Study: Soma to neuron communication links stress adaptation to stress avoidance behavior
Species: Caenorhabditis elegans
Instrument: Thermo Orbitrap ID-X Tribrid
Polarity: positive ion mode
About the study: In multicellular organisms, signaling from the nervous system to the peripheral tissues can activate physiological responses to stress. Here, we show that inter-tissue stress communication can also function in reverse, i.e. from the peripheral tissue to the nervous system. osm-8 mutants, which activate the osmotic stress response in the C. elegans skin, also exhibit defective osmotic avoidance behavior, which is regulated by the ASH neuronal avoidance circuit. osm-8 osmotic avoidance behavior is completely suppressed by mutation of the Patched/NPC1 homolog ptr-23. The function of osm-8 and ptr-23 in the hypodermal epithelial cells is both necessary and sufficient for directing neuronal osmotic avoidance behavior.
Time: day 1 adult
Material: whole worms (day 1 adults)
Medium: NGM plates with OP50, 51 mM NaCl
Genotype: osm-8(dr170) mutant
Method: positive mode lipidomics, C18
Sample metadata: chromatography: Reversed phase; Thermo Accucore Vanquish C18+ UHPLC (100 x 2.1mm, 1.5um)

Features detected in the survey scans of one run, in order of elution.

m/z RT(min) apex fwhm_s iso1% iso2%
283.1150 12.84 1.0e5 38 - -
752.5198 12.87 3.8e5 9 44 -
478.3010 12.87 2.8e5 40 19 -
330.2275 12.87 2.0e5 44 - -
522.3272 12.87 1.8e5 38 - -
444.2955 12.87 1.7e5 40 - -
385.1834 12.87 1.5e5 44 - -
426.2697 12.87 1.4e5 32 - -
421.2546 12.87 1.1e5 38 - -
538.3222 12.87 1.1e5 38 - -
295.1151 12.87 1.0e5 38 - -
367.1727 12.87 9.9e4 41 - -
832.5826 12.87 9.5e4 8 - -
692.5224 12.89 6.9e5 9 43 -
364.2330 12.89 5.6e5 41 19 -
408.2592 12.89 5.0e5 40 - -
437.3455 12.89 3.0e5 44 - -
497.5292 12.89 2.7e5 8 42 -
422.2748 12.89 2.4e5 38 22 -
506.3324 12.89 2.2e5 38 - -
416.2643 12.89 1.8e5 105 - -
482.2960 12.89 1.6e5 35 - -
674.6293 12.89 1.5e5 8 - -
534.3272 12.89 1.5e5 38 - -
770.6053 12.89 1.4e5 11 - -
765.5991 12.89 1.4e5 8 - -
629.5712 12.89 1.2e5 8 - -
342.2275 12.89 1.1e5 76 - -
357.1520 12.89 9.8e4 32 - -
350.2537 12.89 9.7e4 132 - -
274.2013 12.89 9.6e4 131 - -
420.2592 12.92 5.1e5 41 - -
390.2486 12.92 5.0e5 47 - -
404.2642 12.92 4.5e5 44 - -
392.2643 12.92 3.6e5 46 - -
352.2330 12.92 3.5e5 41 - -
651.5534 12.92 2.7e5 8 42 -
646.5981 12.92 2.6e5 8 - -
406.2799 12.92 2.3e5 40 - -
476.2853 12.92 2.1e5 105 - -
504.3165 12.92 1.7e5 46 - -
376.2693 12.92 1.7e5 40 - -
424.2541 12.92 1.6e5 38 - -
368.2279 12.92 1.6e5 35 - -
416.3006 12.92 1.6e5 46 - -
366.2486 12.92 1.4e5 37 - -
430.2435 12.92 1.2e5 135 - -
464.3216 12.92 1.1e5 44 - -
369.1885 12.92 1.0e5 38 - -
562.3582 12.92 1.0e5 34 - -
406.2435 12.94 6.0e5 44 - -
754.5382 12.94 5.8e5 9 48 11
332.2068 12.94 3.6e5 71 - -
432.2955 12.94 3.2e5 41 - -
792.5904 12.94 3.2e5 11 47 -
348.2381 12.94 3.1e5 43 - -
1034.7979 12.94 2.6e5 11 67 27
432.2591 12.94 2.1e5 134 - -
430.2799 12.94 2.1e5 38 - -
344.2431 12.94 1.8e5 44 - -
318.2275 12.94 1.8e5 46 - -
480.2803 12.94 1.7e5 41 - -
430.3162 12.94 1.3e5 49 - -
434.3110 12.94 1.3e5 38 - -
517.9026 12.94 1.3e5 9 74 -
386.2173 12.94 9.7e4 132 - -
803.5912 12.97 1.6e5 8 43 -
738.5432 12.97 1.4e5 9 - -
782.6046 12.97 1.3e5 9 - -
536.3428 12.97 1.3e5 40 - -
761.6161 12.99 6.6e5 12 53 12
734.5693 13.02 5.0e5 9 35 -
726.5046 13.02 2.7e5 9 54 -
798.6492 13.04 1.7e5 8 - -
1434.0532 13.07 1.5e5 6 106 -
444.2590 13.07 1.5e5 135 - -
538.5193 13.07 1.0e5 8 - -
818.6379 13.09 7.6e5 9 50 14
682.5404 13.09 2.1e5 18 42 -
782.5666 13.12 8.0e5 15 47 14
752.5198 13.12 3.8e5 14 - -
1490.1163 13.12 3.8e5 9 88 52
1460.0686 13.12 2.4e5 8 88 45
791.5903 13.12 1.2e5 17 - -
777.5644 13.14 2.0e5 8 52 -
786.6618 13.14 1.9e5 12 - -
823.6046 13.14 1.8e5 9 - -
658.5099 13.14 1.1e5 102 - -
605.5500 13.17 2.6e5 11 35 -
787.5559 13.17 2.3e5 11 - -
799.5488 13.17 1.7e5 15 - -
903.7153 13.17 1.6e5 9 - -
890.5846 13.17 1.3e5 14 52 -
822.6223 13.17 1.2e5 8 - -
820.6061 13.17 1.0e5 6 - -
797.5919 13.19 2.7e5 8 82 -
786.5618 13.19 2.5e5 14 68 -
873.7060 13.19 1.8e5 12 58 -
824.5578 13.19 1.7e5 9 47 -
887.7196 13.19 1.2e5 14 - -
